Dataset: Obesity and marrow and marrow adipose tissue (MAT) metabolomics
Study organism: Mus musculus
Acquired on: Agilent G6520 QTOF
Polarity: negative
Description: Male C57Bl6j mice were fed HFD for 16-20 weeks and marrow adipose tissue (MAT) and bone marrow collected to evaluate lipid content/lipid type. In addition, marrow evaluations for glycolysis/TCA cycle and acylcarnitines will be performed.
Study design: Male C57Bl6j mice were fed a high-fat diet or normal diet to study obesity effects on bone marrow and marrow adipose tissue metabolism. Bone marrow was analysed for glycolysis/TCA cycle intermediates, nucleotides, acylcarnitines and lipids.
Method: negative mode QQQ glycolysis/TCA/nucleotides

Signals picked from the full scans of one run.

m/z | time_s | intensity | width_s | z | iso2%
951.604 | 534 | 1.1e3 | 26 | - | -
1004.613 | 534 | 1.0e3 | 6 | - | -
900.654 | 534 | 1.0e3 | 6 | - | -
670.831 | 535 | 1.5e3 | 7 | - | -
848.639 | 535 | 1.4e3 | 29 | - | -
871.640 | 535 | 1.2e3 | 38 | - | -
1090.577 | 535 | 1.2e3 | 21 | - | -
674.695 | 535 | 1.0e3 | 4 | - | -
598.791 | 536 | 2.4e3 | 77 | - | -
494.823 | 536 | 1.7e3 | 110 | - | -
508.852 | 536 | 1.5e3 | 25 | - | -
825.711 | 536 | 1.1e3 | 7 | - | -
958.634 | 536 | 1.1e3 | 8 | - | -
722.716 | 537 | 1.9e3 | 13 | - | -
812.677 | 537 | 1.8e3 | 38 | - | -
844.642 | 537 | 1.4e3 | 14 | - | -
1174.521 | 537 | 1.0e3 | 9 | - | -
744.743 | 538 | 1.5e3 | 15 | - | -
1080.576 | 538 | 1.4e3 | 13 | - | -
600.786 | 538 | 1.2e3 | 16 | - | -
942.639 | 539 | 2.0e3 | 16 | 1 | -
215.035 | 539 | 1.5e3 | 52 | - | -
1034.577 | 539 | 1.1e3 | 27 | - | -
926.652 | 539 | 1.1e3 | 12 | - | -
920.633 | 539 | 1.0e3 | 24 | - | -
572.752 | 540 | 1.2e3 | 12 | - | -
648.791 | 540 | 1.1e3 | 9 | - | -
1032.588 | 540 | 1.1e3 | 6 | - | -
386.863 | 541 | 2.7e3 | 189 | - | -
918.646 | 541 | 1.5e3 | 10 | - | -
760.700 | 541 | 1.2e3 | 14 | - | -
130.088 | 541 | 1.1e3 | 27 | - | -
468.858 | 542 | 1.9e3 | 36 | - | -
740.677 | 542 | 1.8e3 | 54 | - | -
534.818 | 542 | 1.6e3 | 85 | - | -
982.620 | 542 | 1.5e3 | 15 | - | -
532.821 | 542 | 1.3e3 | 17 | - | -
470.854 | 542 | 1.3e3 | 21 | - | -
866.650 | 542 | 1.3e3 | 25 | - | -
444.821 | 542 | 1.3e3 | 77 | - | -
